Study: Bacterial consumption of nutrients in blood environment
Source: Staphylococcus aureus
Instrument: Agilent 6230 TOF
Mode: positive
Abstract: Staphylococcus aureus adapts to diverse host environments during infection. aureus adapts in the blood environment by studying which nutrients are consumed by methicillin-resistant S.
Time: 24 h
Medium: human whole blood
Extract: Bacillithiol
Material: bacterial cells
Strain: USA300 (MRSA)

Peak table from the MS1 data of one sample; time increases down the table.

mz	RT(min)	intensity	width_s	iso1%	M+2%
459.027	1.69	8.2e3	8	-	-
410.053	1.71	5.1e4	14	-	-
468.112	1.71	3.5e4	17	-	-
194.032	1.71	3.3e4	5	-	-
219.105	1.71	2.5e4	13	-	-
218.156	1.71	2.4e4	11	-	-
245.084	1.71	1.6e4	6	-	-
137.108	1.71	1.5e4	4	-	-
342.333	1.71	1.2e4	13	-	-
385.153	1.71	1.0e4	12	-	-
170.116	1.71	9.8e3	6	-	-
470.110	1.71	9.7e3	12	-	-
788.520	1.71	8.6e3	11	-	-
297.062	1.72	5.4e4	9	16	19
537.539	1.72	5.0e4	15	41	-
384.351	1.72	3.6e4	11	31	-
460.335	1.72	3.0e4	7	35	-
206.141	1.72	2.0e4	11	-	-
322.186	1.72	1.9e4	22	-	-
204.092	1.72	1.7e4	9	-	-
462.219	1.72	1.5e4	14	-	-
279.215	1.72	1.5e4	13	-	-
125.074	1.72	1.3e4	4	-	-
268.035	1.72	1.1e4	5	-	-
319.245	1.72	1.0e4	13	-	-
353.990	1.72	9.9e3	12	-	-
788.663	1.72	9.2e3	10	-	-
395.361	1.72	8.6e3	5	-	-
210.066	1.74	4.6e4	7	-	-
175.073	1.74	2.2e4	4	-	-
565.573	1.74	2.1e4	21	41	-
364.995	1.74	1.5e4	5	-	-
526.434	1.74	1.5e4	9	-	-
313.061	1.74	1.3e4	5	-	-
262.126	1.74	1.2e4	8	-	-
570.459	1.74	1.1e4	6	-	-
327.075	1.74	1.1e4	5	-	-
296.055	1.74	9.9e3	4	-	-
244.196	1.74	8.5e3	5	-	-
790.547	1.74	8.3e3	8	-	-
816.695	1.74	7.7e3	9	-	-
156.118	1.76	3.6e4	11	-	-
1087.008	1.76	2.1e4	9	33	-
266.076	1.76	1.9e4	4	-	-
724.525	1.76	1.0e4	11	-	-
558.078	1.76	8.6e3	4	-	-
304.973	1.76	7.9e3	11	-	-
764.523	1.77	2.5e4	9	53	-
497.297	1.77	8.0e3	6	-	-
766.536	1.79	3.0e4	11	44	-
352.103	1.81	5.1e4	15	-	-
330.048	1.81	3.7e4	15	-	-
750.540	1.81	1.7e4	13	55	-
670.197	1.81	1.7e4	23	-	-
399.238	1.81	1.5e4	15	-	-
457.339	1.81	8.7e3	17	-	-
556.269	1.81	7.7e3	19	-	-
349.129	1.82	3.0e4	9	-	-
460.323	1.82	2.4e4	15	36	-
328.274	1.82	2.3e4	15	-	-
394.342	1.82	2.1e4	15	-	-
427.175	1.82	1.6e4	15	-	-
438.368	1.82	1.4e4	15	-	-
322.171	1.82	1.3e4	15	-	-
407.329	1.82	9.3e3	11	-	-
520.424	1.82	8.8e3	7	-	-
378.318	1.82	8.2e3	15	-	-
307.051	1.82	7.9e3	5	-	-
740.521	1.84	3.7e4	11	44	-
143.091	1.84	3.3e4	13	-	-
190.092	1.84	7.8e3	10	-	-
484.247	1.86	4.3e4	15	-	-
199.095	1.86	3.5e4	5	-	-
294.196	1.86	3.4e4	15	-	-
57.008	1.86	2.5e4	15	-	-
724.511	1.86	1.6e4	13	44	-
516.236	1.86	1.4e4	15	-	-
448.247	1.86	1.3e4	9	-	-
350.315	1.86	1.3e4	14	-	-
520.340	1.87	2.2e4	14	-	-
109.063	1.89	4.2e4	8	-	-
391.280	1.89	2.6e4	16	-	-
186.044	1.89	2.1e4	13	-	-
218.142	1.89	1.9e4	10	-	-
723.486	1.89	1.8e4	18	-	-
266.064	1.89	1.7e4	9	-	-
742.534	1.89	1.6e4	16	41	-
244.084	1.89	9.2e3	9	-	-
354.120	1.91	3.7e4	14	-	-
106.079	1.91	2.4e4	6	-	-
147.097	1.91	1.9e4	6	-	-
116.052	1.91	1.8e4	8	-	-
458.376	1.91	1.3e4	8	-	-
235.996	1.91	1.3e4	12	-	-
258.076	1.91	1.2e4	6	-	-
199.173	1.91	1.2e4	8	-	-
235.111	1.91	1.1e4	12	-	-
438.842	1.91	9.4e3	13	-	-
283.279	1.91	9.4e3	14	-	-
295.209	1.91	9.2e3	10	-	-
394.241	1.91	8.6e3	10	-	-
613.896	1.91	8.0e3	8	-	-
415.033	1.92	4.8e4	15	21	-
471.098	1.92	4.6e4	15	-	-
473.097	1.92	3.1e4	17	23	-
412.035	1.92	2.2e4	15	21	-
416.852	1.92	2.1e4	13	-	-
116.045	1.92	1.9e4	13	-	-
80.960	1.92	1.9e4	13	-	-
187.027	1.92	1.8e4	9	-	-
356.132	1.92	1.6e4	6	-	-
358.973	1.92	1.4e4	17	-	-
768.550	1.92	1.3e4	24	50	-
515.406	1.92	1.2e4	19	-	-
716.522	1.92	9.7e3	24	53	-
412.171	1.92	9.7e3	15	-	-
395.072	1.92	9.2e3	11	-	-
438.833	1.92	9.1e3	13	-	-
336.884	1.92	8.8e3	11	-	-
270.089	1.94	5.2e4	11	-	-
466.112	1.94	4.8e4	14	-	-
352.112	1.94	4.7e4	16	-	-
57.015	1.94	2.3e4	14	-	-
416.860	1.94	1.9e4	14	-	-
307.043	1.94	1.5e4	12	-	-
227.102	1.94	1.4e4	9	-	-
350.323	1.94	1.3e4	14	-	-
78.079	1.94	1.2e4	14	-	-
310.199	1.94	1.1e4	15	-	-
512.001	1.94	1.0e4	13	-	-
242.137	1.96	3.1e4	7	-	-
537.163	1.96	1.8e4	6	-	-
307.035	1.96	1.4e4	7	-	-
511.994	1.96	1.1e4	15	-	-
293.105	1.97	1.4e4	14	-	-
398.373	1.97	1.2e4	16	-	-
314.073	1.99	3.7e4	7	-	-
185.079	1.99	1.9e4	7	-	-
291.058	1.99	1.3e4	7	-	-
561.220	1.99	7.9e3	9	-	-
199.105	2.01	5.3e4	7	-	-
153.051	2.02	5.1e4	5	-	-
63.032	2.02	4.6e4	15	-	-
238.078	2.02	4.2e4	7	-	-
377.315	2.02	2.5e4	7	-	-
262.167	2.02	2.1e4	7	-	-
520.333	2.02	2.1e4	15	-	-
752.556	2.02	1.5e4	41	52	-
539.204	2.02	1.5e4	9	-	-
458.371	2.02	1.3e4	7	-	-
398.364	2.02	1.3e4	15	-	-
447.337	2.02	1.3e4	7	-	-
146.965	2.02	1.0e4	7	-	-
385.338	2.04	8.1e3	8	-	-
124.036	2.06	4.5e4	9	-	-
391.291	2.06	2.3e4	9	-	-
546.288	2.06	1.3e4	11	-	-
301.069	2.06	1.2e4	12	-	-
459.323	2.06	9.0e3	21	-	-
588.467	2.07	1.7e4	14	50	-
421.353	2.07	1.5e4	9	-	-
524.372	2.07	8.6e3	14	-	-
385.152	2.07	8.3e3	15	-	-
86.057	2.09	2.1e4	9	-	-
526.316	2.09	1.6e4	20	-	-
718.537	2.09	1.0e4	37	47	-
363.312	2.09	1.0e4	7	-	-
243.119	2.09	1.0e4	7	-	-
552.902	2.09	9.3e3	17	-	-
173.118	2.09	8.4e3	14	-	-
104.069	2.11	4.4e4	9	-	-
186.055	2.11	2.0e4	10	-	-
116.061	2.11	1.8e4	6	-	-
187.040	2.11	1.3e4	10	-	-
262.180	2.12	2.1e4	16	-	-
427.114	2.12	2.0e4	9	-	-
201.160	2.12	1.3e4	8	-	-
537.173	2.14	3.4e4	7	25	-
443.087	2.14	9.3e3	7	-	-
123.090	2.16	4.3e4	8	-	-
328.288	2.16	2.0e4	177	-	-
188.129	2.17	8.8e3	5	-	-
56.049	2.17	8.4e3	7	-	-
599.405	2.19	2.1e4	13	-	-
356.067	2.21	1.3e4	17	-	-
282.151	2.21	8.8e3	7	-	-
539.212	2.22	1.6e4	15	35	-
352.119	2.22	1.6e4	6	-	-
395.084	2.22	1.1e4	15	-	-
171.043	2.24	5.3e4	8	-	-
217.089	2.24	4.1e4	10	-	-
200.064	2.24	3.9e4	27	11	-
145.025	2.24	3.8e4	13	-	-
181.040	2.24	2.9e4	12	-	-
173.056	2.24	2.8e4	9	-	-
203.071	2.24	2.8e4	12	-	-
130.087	2.24	2.3e4	12	-	-
155.083	2.24	2.0e4	4	-	-
80.973	2.24	2.0e4	14	-	-
321.100	2.24	1.4e4	4	-	-
322.186	2.24	1.3e4	13	-	-
284.299	2.24	1.3e4	13	-	-
356.118	2.24	1.2e4	10	-	-
236.012	2.24	1.2e4	14	-	-
301.074	2.24	1.2e4	6	-	-
361.234	2.24	8.4e3	13	-	-
517.129	2.24	8.1e3	16	-	-
153.103	2.26	4.6e4	7	-	-
112.999	2.26	4.4e4	8	-	-
235.026	2.26	4.3e4	20	-	-
496.300	2.26	1.9e4	16	-	-
162.144	2.26	1.9e4	5	-	-
353.988	2.26	9.3e3	30	-	-
280.142	2.26	9.1e3	11	-	-
244.194	2.26	9.0e3	21	-	-
458.076	2.26	7.9e3	20	-	-
212.108	2.27	2.4e4	8	-	-
185.095	2.27	2.0e4	17	-	-
397.220	2.29	1.6e4	24	-	-
399.250	2.31	1.2e4	7	-	-
533.256	2.31	1.2e4	9	-	-
394.245	2.31	1.1e4	24	-	-
400.345	2.32	5.0e4	23	24	16
272.262	2.32	1.8e4	26	-	-
425.356	2.32	9.0e3	25	-	-
348.148	2.32	8.3e3	5	-	-
513.378	2.32	8.2e3	6	-	-
253.128	2.32	8.1e3	11	-	-
520.387	2.34	2.7e4	9	34	-
198.105	2.34	2.5e4	6	-	-
474.381	2.34	2.0e4	19	-	-
522.370	2.34	1.9e4	11	30	-
211.131	2.34	1.8e4	9	-	-
237.122	2.34	1.5e4	5	-	-
219.104	2.34	1.5e4	18	-	-
182.109	2.34	1.2e4	5	-	-
225.106	2.34	1.0e4	8	-	-
277.113	2.34	8.8e3	11	-	-
82.034	2.34	7.8e3	11	-	-
397.080	2.36	4.5e4	17	-	-
261.135	2.36	3.6e4	23	-	-
419.056	2.36	1.5e4	20	-	-
595.349	2.36	1.0e4	12	-	-
296.133	2.36	1.0e4	22	-	-
651.451	2.36	9.1e3	24	-	-
209.107	2.36	8.6e3	13	-	-
372.311	2.36	7.7e3	6	-	-
311.044	2.37	3.3e4	21	17	-
393.159	2.37	3.3e4	10	25	-
87.088	2.37	8.8e3	19	-	-
286.277	2.37	8.5e3	58	-	-
482.278	2.39	2.3e4	15	36	-
321.104	2.39	2.0e4	9	-	-
300.206	2.39	1.1e4	22	-	-
342.079	2.39	8.6e3	16	-	-
358.052	2.39	8.6e3	15	-	-
439.384	2.39	7.8e3	22	-	-
381.087	2.41	3.8e4	11	16	-
151.069	2.41	1.4e4	4	-	-
426.217	2.41	1.1e4	13	-	-
271.101	2.41	8.9e3	7	-	-
257.116	2.44	4.9e4	18	20	-
262.064	2.44	4.3e4	7	-	-
358.139	2.44	1.9e4	7	-	-
322.102	2.44	1.2e4	19	-	-
308.104	2.44	1.1e4	10	-	-
241.100	2.44	8.8e3	6	-	-
171.044	2.46	5.4e4	20	-	-
145.024	2.46	3.5e4	43	-	-
173.060	2.46	2.2e4	8	-	-
169.097	2.46	2.0e4	21	-	-
80.975	2.46	1.5e4	26	-	-
173.118	2.46	1.0e4	6	-	-
112.999	2.47	4.7e4	19	-	-
280.161	2.47	1.2e4	19	-	-
352.120	2.47	1.1e4	20	-	-
411.057	2.47	9.7e3	94	-	-
478.294	2.47	9.2e3	28	-	-
361.231	2.47	8.1e3	11	-	-
186.075	2.49	4.3e4	6	-	-
468.112	2.49	2.9e4	120	31	28
145.098	2.49	1.5e4	9	-	-
168.063	2.49	1.5e4	5	-	-
144.115	2.49	1.0e4	19	-	-
348.148	2.49	1.0e4	4	-	-
166.103	2.49	9.1e3	18	-	-
224.002	2.51	4.3e4	11	-	-
253.040	2.51	2.0e4	8	-	-
187.049	2.51	1.4e4	6	-	-
225.097	2.51	1.4e4	6	-	-
237.153	2.51	1.1e4	43	-	-
474.109	2.51	1.1e4	20	-	-
775.078	2.51	9.4e3	4	-	-
751.098	2.51	9.2e3	4	-	-
337.130	2.51	8.0e3	4	-	-
376.056	2.52	4.1e4	8	-	-
501.071	2.52	3.1e4	7	-	-
773.081	2.52	2.3e4	6	-	-
626.084	2.52	2.1e4	6	-	-
523.054	2.52	2.1e4	8	-	-
398.040	2.52	1.8e4	8	-	-
252.048	2.52	1.5e4	8	-	-
127.028	2.52	1.4e4	8	-	-
511.070	2.52	1.3e4	11	-	-
474.034	2.52	1.2e4	7	-	-
414.032	2.52	9.9e3	7	-	-
636.085	2.52	9.8e3	8	-	-
746.045	2.52	8.7e3	4	-	-
503.070	2.52	8.6e3	7	-	-
292.069	2.52	8.1e3	5	-	-
297.063	2.54	5.2e4	34	-	-
146.116	2.54	5.0e4	101	-	-
185.094	2.54	4.3e4	9	-	-
539.027	2.54	1.0e4	7	-	-
298.061	2.54	1.0e4	11	-	-
245.113	2.54	8.8e3	9	-	-
410.053	2.56	4.1e4	85	-	-
93.091	2.56	1.3e4	97	-	-
368.045	2.56	1.0e4	28	-	-
189.035	2.56	1.0e4	10	-	-
273.024	2.56	8.9e3	9	-	-
411.185	2.57	5.4e4	94	23	-
116.068	2.57	4.7e4	51	-	-
262.183	2.57	2.8e4	207	-	-
386.057	2.57	2.6e4	29	-	-
176.143	2.57	9.5e3	185	-	-
413.325	2.57	9.2e3	34	-	-
107.105	2.59	3.6e4	101	-	-
412.048	2.59	2.4e4	114	-	-
181.044	2.59	2.3e4	14	-	-
187.042	2.59	1.6e4	20	-	-
408.033	2.59	1.5e4	20	-	-
300.208	2.59	1.1e4	154	-	-
244.196	2.59	1.1e4	24	-	-
70.065	2.59	1.1e4	121	-	-
520.349	2.59	1.0e4	29	-	-
71.051	2.59	9.5e3	84	-	-
151.110	2.59	7.9e3	15	-	-
533.053	2.59	7.9e3	27	-	-
199.182	2.61	3.3e4	92	-	-
305.168	2.61	3.3e4	25	-	-
218.157	2.61	2.3e4	96	-	-
284.298	2.61	2.0e4	97	-	-
391.290	2.61	2.0e4	86	33	-
85.080	2.61	2.0e4	174	-	-
256.269	2.61	1.9e4	98	-	-
429.325	2.61	1.9e4	42	-	-
135.106	2.61	1.8e4	98	-	-
226.182	2.61	1.4e4	96	-	-
459.326	2.61	1.3e4	28	-	-
408.181	2.61	1.2e4	20	-	-
235.149	2.61	1.0e4	27	-	-
270.109	2.61	1.0e4	19	-	-
361.235	2.61	9.6e3	27	-	-
519.347	2.61	9.5e3	58	-	-
181.110	2.61	8.3e3	17	-	-
278.216	2.62	5.4e4	153	-	-
130.089	2.62	2.8e4	107	-	-
349.156	2.62	2.2e4	15	-	-
301.074	2.62	2.2e4	20	-	-
173.063	2.62	2.1e4	11	-	-
515.417	2.62	1.4e4	88	39	-
152.070	2.62	1.1e4	21	-	-
273.172	2.62	8.9e3	22	-	-
165.135	2.62	8.5e3	21	-	-
249.060	2.62	8.4e3	33	-	-
155.115	2.62	7.8e3	86	-	-
243.030	2.64	2.6e4	21	-	-
226.122	2.64	2.5e4	11	-	-
173.124	2.64	1.6e4	27	-	-
263.064	2.64	1.3e4	18	-	-
319.242	2.64	1.1e4	91	-	-
299.059	2.64	1.1e4	21	-	-
460.327	2.64	9.7e3	17	-	-
505.078	2.64	9.2e3	12	-	-
259.188	2.64	8.7e3	13	-	-
194.059	2.66	3.5e4	7	-	-
73.066	2.66	3.5e4	109	-	-
83.060	2.66	3.2e4	121	-	-
216.198	2.66	2.4e4	95	-	-
280.266	2.66	1.7e4	100	-	-
266.074	2.66	1.5e4	14	-	-
206.140	2.66	1.5e4	57	-	-
589.474	2.66	1.3e4	12	-	-
458.374	2.66	1.2e4	32	-	-
488.369	2.66	8.0e3	10	-	-
183.083	2.67	3.5e4	73	-	-
482.304	2.67	3.3e4	5	31	-
228.201	2.67	2.9e4	99	-	-
131.107	2.67	2.8e4	96	-	-
162.144	2.67	2.5e4	124	-	-
279.214	2.67	1.6e4	142	-	-
55.051	2.67	1.2e4	88	-	-
161.133	2.67	1.1e4	116	-	-
286.082	2.67	1.1e4	15	-	-
202.092	2.67	9.4e3	5	-	-
322.192	2.69	1.5e4	143	-	-
293.076	2.69	9.4e3	7	-	-
136.113	2.69	8.1e3	10	-	-
614.140	2.71	1.4e4	84	-	-
